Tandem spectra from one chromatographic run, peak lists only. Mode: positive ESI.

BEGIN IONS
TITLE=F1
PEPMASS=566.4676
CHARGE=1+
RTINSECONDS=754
270.2792 483
271.2824 518
272.2857 44
321.2061 161
322.2096 207
323.2120 25
382.2586 21
383.2623 41
547.4560 150
548.4588 33
566.4683 999
END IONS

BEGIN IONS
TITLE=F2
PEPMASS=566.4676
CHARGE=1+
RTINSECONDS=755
271.2944 999
272.2733 86
321.2340 215
322.2328 318
323.2312 44
383.3041 58
547.4795 718
548.4490 182
END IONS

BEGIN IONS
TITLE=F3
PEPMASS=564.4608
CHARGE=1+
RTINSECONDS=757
270.2601 999
321.1464 277
382.2028 53
546.4159 440
END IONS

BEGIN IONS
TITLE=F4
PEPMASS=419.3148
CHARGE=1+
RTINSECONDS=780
71.0538 95
85.0858 260
113.0894 53
127.0957 870
141.0960 45
149.0067 97
261.0461 54
275.0611 999
289.1520 53
293.0873 413
END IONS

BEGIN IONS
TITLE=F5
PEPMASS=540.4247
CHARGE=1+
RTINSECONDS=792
270.2623 999
297.1087 111
END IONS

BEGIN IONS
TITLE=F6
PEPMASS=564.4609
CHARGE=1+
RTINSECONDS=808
270.2409 327
508.3615 999
546.3990 93
END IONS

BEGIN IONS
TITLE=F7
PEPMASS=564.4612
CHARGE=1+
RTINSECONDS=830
265.1288 81
270.3007 999
508.3875 218
546.4548 133
END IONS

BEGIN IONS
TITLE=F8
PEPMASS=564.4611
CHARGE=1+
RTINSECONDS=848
265.1487 80
270.2606 992
507.3983 130
508.3800 999
536.5129 44
546.4293 224
END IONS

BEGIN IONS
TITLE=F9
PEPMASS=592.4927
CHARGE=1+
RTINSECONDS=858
299.2910 258
321.2579 558
322.2336 46
574.5266 999
575.4635 199
END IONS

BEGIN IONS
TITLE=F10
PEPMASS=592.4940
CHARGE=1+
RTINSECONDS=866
298.3070 700
299.2890 31
321.1991 131
574.4924 275
575.4770 30
592.4863 999
END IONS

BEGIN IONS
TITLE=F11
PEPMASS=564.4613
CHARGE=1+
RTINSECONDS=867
265.1331 121
270.2700 999
508.3791 226
546.4433 168
564.4612 407
END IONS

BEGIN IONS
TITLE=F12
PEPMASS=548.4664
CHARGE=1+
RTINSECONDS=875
219.2146 186
270.3083 999
305.1873 88
492.4247 94
530.3930 47
END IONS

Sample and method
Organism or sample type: Homo sapiens
Extract: modified Folch chloroform/methanol
Method: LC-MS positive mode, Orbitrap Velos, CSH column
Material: plasma
Title: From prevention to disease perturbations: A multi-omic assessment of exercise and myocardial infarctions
